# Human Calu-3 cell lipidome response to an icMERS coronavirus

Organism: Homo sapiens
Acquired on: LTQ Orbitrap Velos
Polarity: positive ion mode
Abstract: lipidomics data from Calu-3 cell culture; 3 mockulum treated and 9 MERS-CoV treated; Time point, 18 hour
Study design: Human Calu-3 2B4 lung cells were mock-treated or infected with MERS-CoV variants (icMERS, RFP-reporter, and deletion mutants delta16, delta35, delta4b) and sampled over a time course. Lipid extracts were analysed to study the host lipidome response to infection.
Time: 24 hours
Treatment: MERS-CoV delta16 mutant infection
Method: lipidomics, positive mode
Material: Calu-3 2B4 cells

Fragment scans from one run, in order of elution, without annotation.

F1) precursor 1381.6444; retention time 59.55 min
530.5720: 157
805.0026: 244
810.5651: 217
812.5747: 191
814.9016: 999
815.7601: 338
853.8628: 229
902.8867: 403
924.0358: 183
1322.3629: 371

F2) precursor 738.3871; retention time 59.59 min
163.9637: 29
294.3061: 72
295.3540: 78
378.3137: 58
400.3201: 65
597.6424: 48
615.6937: 41
679.6232: 35
695.6182: 999
720.6921: 29

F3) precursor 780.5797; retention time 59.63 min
364.3078: 330
388.3627: 282
390.3309: 293
392.3670: 687
393.3550: 863
394.3331: 383
418.3615: 999
639.6724: 669
721.6012: 502
762.6650: 451

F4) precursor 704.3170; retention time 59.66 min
108.8652: 24
121.1459: 26
148.1131: 29
184.0726: 160
200.9687: 27
260.8866: 24
408.3931: 27
547.8320: 27
591.3540: 26
704.3214: 999

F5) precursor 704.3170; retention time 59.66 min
184.0231: 526
339.3424: 195
340.3358: 167
364.3053: 702
365.2693: 999
366.2745: 483
378.2892: 164
563.6476: 727
685.7836: 294
686.7337: 636

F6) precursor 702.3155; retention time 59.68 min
339.3036: 268
364.2581: 999
390.2995: 28
392.2677: 34
683.8888: 23
684.6200: 168

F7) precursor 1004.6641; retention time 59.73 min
219.0840: 304
384.2323: 222
494.2883: 155
550.4587: 208
568.4193: 134
640.3591: 129
786.6169: 406
834.6193: 141
948.6591: 999
986.7518: 158

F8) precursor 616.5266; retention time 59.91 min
240.2902: 111
250.2621: 89
263.3087: 85
359.2545: 428
556.4893: 186
557.4837: 86
558.5549: 82
559.6281: 92
598.5944: 999
599.5660: 689

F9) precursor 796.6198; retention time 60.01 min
184.0237: 694
528.4080: 27
613.6352: 27
615.6885: 49
654.7822: 46
655.6769: 999
735.6667: 32
736.6380: 408
737.6191: 335
752.6130: 44

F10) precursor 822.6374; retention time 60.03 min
184.0115: 505
681.6387: 999
682.2750: 26
762.6461: 124
763.6417: 243

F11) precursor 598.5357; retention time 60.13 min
579.6236: 39
580.6318: 13
598.5339: 999

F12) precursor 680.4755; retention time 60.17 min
535.5818: 120
583.6199: 189
604.8745: 106
620.6683: 196
622.5367: 153
624.5142: 239
644.8594: 90
661.8488: 150
662.6965: 999
663.5782: 426

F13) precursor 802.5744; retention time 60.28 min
120.9659: 149
164.0082: 225
184.0730: 999
307.2992: 87
491.2528: 106
639.5701: 39
661.5517: 135
662.5552: 50
759.5284: 174
760.5327: 66

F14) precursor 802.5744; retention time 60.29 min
184.0553: 118
414.3688: 90
491.3625: 27
509.3591: 43
661.7092: 120
679.6940: 90
759.6202: 999
760.3139: 33

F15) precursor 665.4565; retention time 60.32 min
309.2780: 271
311.2935: 348
312.2971: 62
496.2678: 147
497.2706: 181
551.3265: 75
552.3299: 574
553.3331: 999
608.3932: 138
609.3957: 460

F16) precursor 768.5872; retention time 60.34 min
146.9814: 388
164.0079: 99
184.0727: 999
363.2880: 196
379.3192: 130
563.5375: 299
585.5212: 144
605.5485: 101
627.5288: 150
709.5109: 624

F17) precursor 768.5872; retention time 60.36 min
183.9960: 58
363.3153: 44
364.2832: 45
378.2494: 48
390.2887: 104
406.3141: 162
627.6217: 390
709.5972: 999
725.5812: 78
750.6445: 58

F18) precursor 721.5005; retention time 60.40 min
157.1331: 50
184.0728: 999
185.0764: 127

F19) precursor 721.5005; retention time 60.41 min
184.0263: 999
184.9951: 126
565.6826: 161
566.6783: 60
580.6324: 59
597.7192: 41
623.7553: 74
661.6170: 40
663.6663: 40
703.7778: 146

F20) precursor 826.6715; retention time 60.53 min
120.9659: 157
124.9997: 63
164.0080: 90
184.0730: 999
185.0766: 167
186.0776: 60
222.0135: 47
335.3306: 60
487.2200: 60
685.5515: 64

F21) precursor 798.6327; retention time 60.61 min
184.0044: 999
657.6396: 652
738.6282: 103
739.6248: 52

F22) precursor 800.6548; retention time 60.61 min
164.0082: 31
184.0728: 999
185.0765: 200
186.0771: 61
659.5308: 31
757.5095: 65

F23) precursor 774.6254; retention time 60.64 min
124.9996: 51
167.9796: 25
184.0729: 999
185.0765: 152
186.0772: 41

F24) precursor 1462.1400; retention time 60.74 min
392.3597: 437
393.3984: 354
589.2553: 236
590.4944: 140
730.7316: 417
731.5770: 999
732.7098: 429
981.4891: 362
982.1230: 215
983.0750: 245

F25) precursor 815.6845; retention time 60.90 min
98.9837: 25
124.9995: 105
184.0728: 999
185.0763: 209
186.0771: 73

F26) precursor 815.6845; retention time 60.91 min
183.9988: 999
184.9916: 253
185.9911: 91
756.6213: 25
797.7609: 252

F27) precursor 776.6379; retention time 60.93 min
184.0509: 999
184.9829: 219
186.0139: 47
652.7227: 356
733.6187: 30

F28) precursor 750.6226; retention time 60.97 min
146.9813: 23
184.0728: 999
185.0765: 250
186.0773: 97
294.3151: 24
626.5829: 248
707.4962: 27

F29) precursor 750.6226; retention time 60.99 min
184.0158: 999
184.9977: 231
186.0066: 73
626.6977: 297
707.5801: 41

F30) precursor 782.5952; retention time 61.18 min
361.3052: 138
362.3161: 222
363.3094: 107
390.3333: 144
420.3877: 686
421.3768: 999
422.3361: 500
641.6780: 329
723.5687: 497
764.6702: 254
